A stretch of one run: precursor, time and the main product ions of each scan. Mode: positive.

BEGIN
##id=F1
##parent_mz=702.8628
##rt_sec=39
peak_mz   intensity
77.9403   5
78.0495   5
88.0957   5
90.9774   27
103.1296  6
158.9641  35
226.9516  100
262.8186  7
273.7939  7
294.9377  7
358.2680  6
362.9250  29
430.9103  7
565.8926  8
632.3072  6
END

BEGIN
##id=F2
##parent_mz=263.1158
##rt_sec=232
peak_mz   intensity
86.0969   14
87.1001   7
149.0345  10
150.0382  10
174.1108  9
175.0701  3
200.0899  9
202.0609  8
203.0644  25
217.0970  10
217.1165  9
218.1003  100
220.0714  16
221.0747  52
234.1234  4
235.1267  46
245.1109  3
END

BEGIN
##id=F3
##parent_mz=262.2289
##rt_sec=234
peak_mz   intensity
86.0969   19
148.0504  5
149.0344  21
173.1073  10
174.0660  6
199.0865  10
202.0610  32
216.1131  11
217.0970  100
220.0715  59
234.1235  44
END

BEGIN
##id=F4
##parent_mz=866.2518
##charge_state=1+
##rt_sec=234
peak_mz   intensity
306.0827  9
322.0535  5
340.0581  32
358.0685  11
409.0692  4
427.0792  5
452.1241  16
470.1364  7
492.1195  4
495.1786  6
496.1137  8
513.1888  4
535.1718  5
539.1695  13
583.1591  100
589.1772  5
605.1432  15
866.2528  9
END

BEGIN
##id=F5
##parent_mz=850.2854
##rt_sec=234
peak_mz   intensity
219.0378  17
262.0924  7
306.0824  100
324.0932  5
346.0743  4
589.1758  67
END

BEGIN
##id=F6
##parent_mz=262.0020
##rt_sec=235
peak_mz   intensity
86.0969   20
148.0503  5
149.0344  19
173.1072  12
174.0659  5
199.0864  9
202.0608  33
216.1130  10
217.0969  100
220.0714  60
234.1234  45
END

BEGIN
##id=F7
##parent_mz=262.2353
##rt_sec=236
peak_mz   intensity
86.0969   20
148.0503  5
149.0344  20
173.1072  11
174.0659  6
199.0864  9
202.0609  33
216.1130  10
217.0969  100
220.0714  60
234.1234  45
END

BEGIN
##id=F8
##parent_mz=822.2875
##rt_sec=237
peak_mz   intensity
292.0969  12
318.0761  37
336.0868  64
491.2104  5
517.1871  8
543.1675  4
561.1772  100
END

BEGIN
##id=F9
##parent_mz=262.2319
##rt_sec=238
peak_mz   intensity
86.0969   20
148.0504  5
149.0344  20
173.1073  11
174.0660  6
199.0865  10
202.0609  31
216.1132  10
217.0970  100
220.0715  61
234.1235  44
END

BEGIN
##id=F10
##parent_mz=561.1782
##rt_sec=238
peak_mz   intensity
250.0509  4
274.0861  5
276.0296  5
292.0968  27
294.0403  6
300.0722  11
310.1081  6
318.0760  55
336.0866  100
354.0972  4
430.1419  4
448.1539  6
491.2076  7
509.2186  3
517.1867  12
543.1658  5
561.1771  94
END

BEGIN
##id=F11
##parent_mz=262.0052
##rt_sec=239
peak_mz   intensity
86.0969   19
148.0503  5
149.0345  19
173.1073  12
174.0661  5
199.0865  8
202.0610  31
216.1132  9
217.0971  100
220.0715  61
234.1236  47
END

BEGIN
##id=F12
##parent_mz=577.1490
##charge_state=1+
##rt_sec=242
peak_mz   intensity
200.1191  4
290.0600  5
403.0575  5
404.0695  18
405.0747  6
428.1052  14
446.1147  37
447.1226  14
471.1608  7
489.1700  100
507.1822  3
577.1505  3
END

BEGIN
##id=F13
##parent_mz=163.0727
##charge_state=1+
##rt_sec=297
peak_mz   intensity
80.9456   4
82.0411   2
84.9605   4
89.0607   2
98.9561   2
109.0512  3
116.9666  15
135.0811  2
139.9823  34
140.0300  3
163.0728  100
END

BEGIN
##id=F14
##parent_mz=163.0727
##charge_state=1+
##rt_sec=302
peak_mz   intensity
80.9457   9
82.0408   3
84.9604   6
97.8996   4
107.0858  4
116.9665  37
131.0671  4
137.8988  4
139.9822  71
140.0297  6
163.0728  100
END

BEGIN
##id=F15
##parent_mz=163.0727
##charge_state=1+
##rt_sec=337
peak_mz   intensity
80.9453   4
84.9604   4
116.9664  22
139.9821  44
140.0300  5
163.0728  100
END

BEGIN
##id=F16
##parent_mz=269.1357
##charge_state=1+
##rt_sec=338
peak_mz   intensity
80.9484   9
123.0806  3
137.0571  3
163.0727  87
177.0884  100
181.0832  6
207.0990  19
269.1358  13
END

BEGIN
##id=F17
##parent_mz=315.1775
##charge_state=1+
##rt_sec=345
peak_mz   intensity
163.0727  100
177.0884  36
207.0990  13
209.1145  8
239.1251  14
END

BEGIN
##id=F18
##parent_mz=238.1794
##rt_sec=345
peak_mz   intensity
99.0669   4
181.1196  57
182.1234  100
END

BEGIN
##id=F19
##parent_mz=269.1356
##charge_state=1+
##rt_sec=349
peak_mz   intensity
80.9487   4
163.0727  89
177.0885  100
207.0990  14
269.1362  9
END

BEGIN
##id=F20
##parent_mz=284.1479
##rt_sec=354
peak_mz   intensity
177.0884  64
178.0924  100
207.0991  7
208.1023  19
254.1438  3
END

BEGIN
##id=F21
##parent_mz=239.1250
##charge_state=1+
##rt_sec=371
peak_mz   intensity
123.0807  5
163.0727  100
177.0884  84
207.0992  8
239.1238  17
END

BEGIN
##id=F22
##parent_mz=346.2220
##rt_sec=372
peak_mz   intensity
163.0728  56
164.0773  41
177.0885  93
178.0924  100
207.0990  44
208.1023  70
239.1252  5
240.1283  12
254.1438  6
270.1385  7
284.1545  6
END

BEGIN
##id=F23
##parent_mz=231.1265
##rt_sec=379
peak_mz   intensity
93.0301   2
96.0576   2
97.0609   1
139.1065  1
188.0765  15
189.0803  30
231.1266  100
END

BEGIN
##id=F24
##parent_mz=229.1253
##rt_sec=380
peak_mz   intensity
91.0330   5
96.0561   7
97.0593   4
139.1063  4
186.0809  49
187.0838  100
END

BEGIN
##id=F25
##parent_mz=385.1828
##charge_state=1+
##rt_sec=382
peak_mz   intensity
121.0627  38
123.0419  57
125.0208  8
137.0573  37
164.0806  14
165.0528  9
179.1040  9
181.0837  6
183.0629  22
195.0992  8
196.0707  5
197.0786  6
253.1047  5
255.1204  39
261.1072  100
323.1439  19
337.1593  83
385.1831  31
END

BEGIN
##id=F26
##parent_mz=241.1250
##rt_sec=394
peak_mz   intensity
83.0609   4
91.0330   5
108.0560  9
109.0594  6
151.1066  4
198.0809  40
199.0839  100
END

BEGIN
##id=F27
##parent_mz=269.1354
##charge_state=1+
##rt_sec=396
peak_mz   intensity
163.0727  92
177.0884  100
207.0989  17
END

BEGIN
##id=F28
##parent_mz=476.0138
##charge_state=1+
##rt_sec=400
peak_mz   intensity
99.9875   77
117.9979  100
136.0083  29
141.0136  7
406.9663  4
411.9706  6
429.9822  40
452.9976  3
END

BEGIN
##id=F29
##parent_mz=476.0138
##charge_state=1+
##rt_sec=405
peak_mz   intensity
99.9875   83
117.9979  100
136.0083  33
141.0137  9
406.9661  4
411.9696  6
429.9821  40
452.9981  4
END

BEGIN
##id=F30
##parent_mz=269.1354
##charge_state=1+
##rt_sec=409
peak_mz   intensity
163.0728  91
177.0885  100
207.0990  17
END

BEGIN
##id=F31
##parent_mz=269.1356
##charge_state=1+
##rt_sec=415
peak_mz   intensity
163.0727  87
177.0884  100
207.0989  17
END

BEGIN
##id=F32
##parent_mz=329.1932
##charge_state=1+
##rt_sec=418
peak_mz   intensity
96.0561   3
110.0716  3
150.0774  4
177.0883  14
179.1039  4
180.0879  4
191.1041  55
193.1197  99
221.1146  28
223.1302  49
253.1405  10
285.1668  7
329.1931  100
END

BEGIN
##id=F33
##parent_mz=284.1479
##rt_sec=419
peak_mz   intensity
177.0884  63
178.0917  100
207.0989  7
208.1021  18
END

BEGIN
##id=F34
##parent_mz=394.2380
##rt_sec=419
peak_mz   intensity
177.0883  100
178.0921  95
179.0956  16
180.0955  3
207.0989  49
208.1021  67
209.1039  26
210.1063  16
254.1434  4
283.1511  6
284.1539  20
285.1559  13
286.1584  24
304.1689  4
END

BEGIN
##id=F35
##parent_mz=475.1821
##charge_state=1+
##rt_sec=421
peak_mz   intensity
177.0884  25
207.0989  12
221.1144  28
235.1299  8
251.1248  11
265.1406  47
271.1187  5
295.1507  6
337.0930  5
349.0927  10
367.1035  5
379.1037  10
399.1299  10
411.1298  10
413.1457  6
443.1560  15
445.1715  8
475.1823  100
END

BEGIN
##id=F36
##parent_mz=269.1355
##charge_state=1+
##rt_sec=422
peak_mz   intensity
163.0727  90
177.0883  100
207.0988  17
END

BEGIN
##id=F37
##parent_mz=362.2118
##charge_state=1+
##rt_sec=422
peak_mz   intensity
177.0884  92
178.0923  100
179.0935  20
180.0936  5
207.0989  28
208.1023  43
209.1039  18
210.1066  13
284.1540  4
286.1580  5
END

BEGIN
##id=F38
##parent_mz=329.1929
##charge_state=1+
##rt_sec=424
peak_mz   intensity
110.0716  3
150.0774  4
177.0883  12
179.1042  4
191.1040  47
193.1197  91
221.1146  27
223.1302  47
253.1410  9
285.1669  6
329.1931  100
END

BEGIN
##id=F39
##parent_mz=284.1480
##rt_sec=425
peak_mz   intensity
177.0884  63
178.0923  100
207.0989  7
208.1023  21
END

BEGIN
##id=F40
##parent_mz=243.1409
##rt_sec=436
peak_mz   intensity
116.0278  3
158.0495  56
159.0538  33
200.0964  40
201.0993  100
END

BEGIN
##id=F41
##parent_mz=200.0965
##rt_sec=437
peak_mz   intensity
88.9690   22
90.9482   9
106.9794  5
107.9509  9
114.9717  5
125.9612  17
128.9509  100
135.9455  39
146.9614  100
153.9559  33
158.0495  27
158.9613  47
169.9775  9
176.9719  27
200.0964  45
END

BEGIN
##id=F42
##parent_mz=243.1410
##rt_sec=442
peak_mz   intensity
91.0329   3
186.0808  62
187.0836  100
END

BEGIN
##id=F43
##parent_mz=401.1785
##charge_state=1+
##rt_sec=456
peak_mz   intensity
78.9937   5
80.9486   9
121.0627  44
123.0419  100
125.0208  6
137.0367  7
137.0574  79
164.0807  13
165.0527  13
179.0678  16
197.0787  49
211.0941  59
271.0934  20
271.1189  33
309.1625  11
401.1742  31
END

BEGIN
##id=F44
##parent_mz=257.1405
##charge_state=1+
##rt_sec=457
peak_mz   intensity
93.0286   5
200.0761  44
201.0785  100
257.1413  89
END

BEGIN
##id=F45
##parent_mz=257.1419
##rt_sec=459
peak_mz   intensity
93.0287   5
200.0762  56
201.0793  100
257.1417  99
END

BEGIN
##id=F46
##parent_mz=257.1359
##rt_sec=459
peak_mz   intensity
93.0286   5
200.0762  54
201.0792  100
END

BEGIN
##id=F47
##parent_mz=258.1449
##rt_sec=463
peak_mz   intensity
93.0288   2
200.0763  12
201.0800  54
202.0758  73
258.1430  100
END

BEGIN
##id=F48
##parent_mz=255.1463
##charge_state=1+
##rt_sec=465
peak_mz   intensity
91.0329   4
198.0808  52
199.0834  96
255.1458  100
END

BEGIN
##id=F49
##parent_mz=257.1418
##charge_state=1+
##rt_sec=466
peak_mz   intensity
93.0287   4
200.0763  48
201.0798  84
257.1420  100
END

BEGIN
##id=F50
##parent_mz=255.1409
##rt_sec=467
peak_mz   intensity
91.0329   4
198.0807  52
199.0832  100
END

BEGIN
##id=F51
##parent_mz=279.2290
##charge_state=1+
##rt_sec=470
peak_mz   intensity
80.9484   2
167.1040  56
219.0570  3
223.1665  36
279.2291  100
END

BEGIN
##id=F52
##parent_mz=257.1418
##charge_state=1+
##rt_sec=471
peak_mz   intensity
93.0287   4
200.0762  52
201.0799  90
257.1420  100
END

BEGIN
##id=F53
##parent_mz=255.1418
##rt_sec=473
peak_mz   intensity
91.0329   4
198.0807  47
199.0833  92
255.1457  100
END

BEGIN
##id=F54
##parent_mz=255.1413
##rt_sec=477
peak_mz   intensity
91.0329   4
198.0807  52
199.0835  100
END

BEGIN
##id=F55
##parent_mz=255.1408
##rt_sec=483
peak_mz   intensity
91.0329   5
198.0807  56
199.0836  100
END

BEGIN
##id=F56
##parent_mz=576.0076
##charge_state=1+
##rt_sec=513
peak_mz   intensity
99.9874   77
117.9978  100
136.0081  31
141.0135  9
529.9756  31
552.9916  4
END

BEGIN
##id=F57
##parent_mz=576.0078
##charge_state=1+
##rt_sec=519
peak_mz   intensity
99.9875   73
117.9978  100
136.0082  29
141.0136  9
529.9758  29
END

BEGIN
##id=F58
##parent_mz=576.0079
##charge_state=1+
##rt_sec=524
peak_mz   intensity
99.9874   75
117.9978  100
136.0080  30
141.0136  10
159.0238  3
529.9760  33
552.9871  4
END

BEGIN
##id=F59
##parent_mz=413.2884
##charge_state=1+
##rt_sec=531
peak_mz   intensity
177.0880  3
194.1148  5
219.1100  3
301.1629  54
357.2254  31
413.2881  100
END

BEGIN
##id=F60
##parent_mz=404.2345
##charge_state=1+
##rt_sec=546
peak_mz   intensity
185.0604  5
292.1087  86
348.1715  38
404.2340  100
END

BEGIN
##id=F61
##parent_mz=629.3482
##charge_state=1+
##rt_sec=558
peak_mz   intensity
89.0603   8
133.0861  4
177.0883  100
207.0988  86
253.1405  5
269.1355  3
283.1511  46
301.1617  13
END

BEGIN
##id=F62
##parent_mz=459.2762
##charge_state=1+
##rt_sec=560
peak_mz   intensity
125.0823  4
156.0589  6
192.0992  8
223.0759  6
232.1306  3
347.1509  100
403.2136  98
459.2759  22
END

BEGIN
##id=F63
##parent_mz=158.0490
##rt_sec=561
peak_mz   intensity
85.0515   4
97.0079   1
102.0918  35
106.9922  1
110.0463  2
116.0281  2
116.1072  1
125.0030  1
158.0495  100
END

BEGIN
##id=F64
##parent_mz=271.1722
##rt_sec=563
peak_mz   intensity
158.0495  100
159.0538  41
214.1121  40
215.1150  84
END

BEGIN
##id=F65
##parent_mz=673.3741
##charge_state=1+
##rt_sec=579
peak_mz   intensity
177.0883  100
207.0988  83
253.1405  5
283.1511  40
301.1617  10
END

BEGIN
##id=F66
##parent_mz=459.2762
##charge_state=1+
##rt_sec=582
peak_mz   intensity
165.1137  3
183.0447  5
223.0759  4
232.1304  8
347.1508  64
403.2135  100
459.2760  13
END

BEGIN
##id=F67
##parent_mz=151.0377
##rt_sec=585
peak_mz   intensity
77.9994   11
87.0046   100
96.0098   13
99.0141   8
107.0130  21
108.0165  61
110.0204  20
113.9640  33
122.0366  9
123.0398  69
126.0270  7
128.0196  4
131.9746  19
151.0353  4
END

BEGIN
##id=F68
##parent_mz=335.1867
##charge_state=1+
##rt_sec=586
peak_mz   intensity
165.0546  70
166.0579  100
167.0597  97
335.1862  17
END

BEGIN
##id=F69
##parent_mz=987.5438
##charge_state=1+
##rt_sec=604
peak_mz   intensity
177.0885  90
207.0990  100
253.1408  5
269.1349  6
283.1514  64
301.1620  19
329.1935  4
359.2058  6
377.2152  18
END

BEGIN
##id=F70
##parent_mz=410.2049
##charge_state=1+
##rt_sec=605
peak_mz   intensity
204.0632  100
271.0689  46
369.1786  50
END

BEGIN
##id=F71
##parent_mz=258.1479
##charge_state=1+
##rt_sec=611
peak_mz   intensity
80.9485   5
146.0228  88
202.0675  35
202.0864  50
258.1494  100
END

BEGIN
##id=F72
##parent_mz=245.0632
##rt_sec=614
peak_mz   intensity
189.0264  100
215.0526  8
245.0631  40
END

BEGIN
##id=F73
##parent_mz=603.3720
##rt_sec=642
peak_mz   intensity
161.0597  33
162.0630  13
217.1223  100
218.1257  66
261.1485  7
262.1523  5
END

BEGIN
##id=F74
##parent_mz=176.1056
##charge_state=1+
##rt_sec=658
peak_mz   intensity
82.0532   10
93.0452   4
94.0531   11
95.0608   5
108.0686  4
134.0714  41
135.0791  100
136.0744  5
153.0897  7
176.1059  47
END
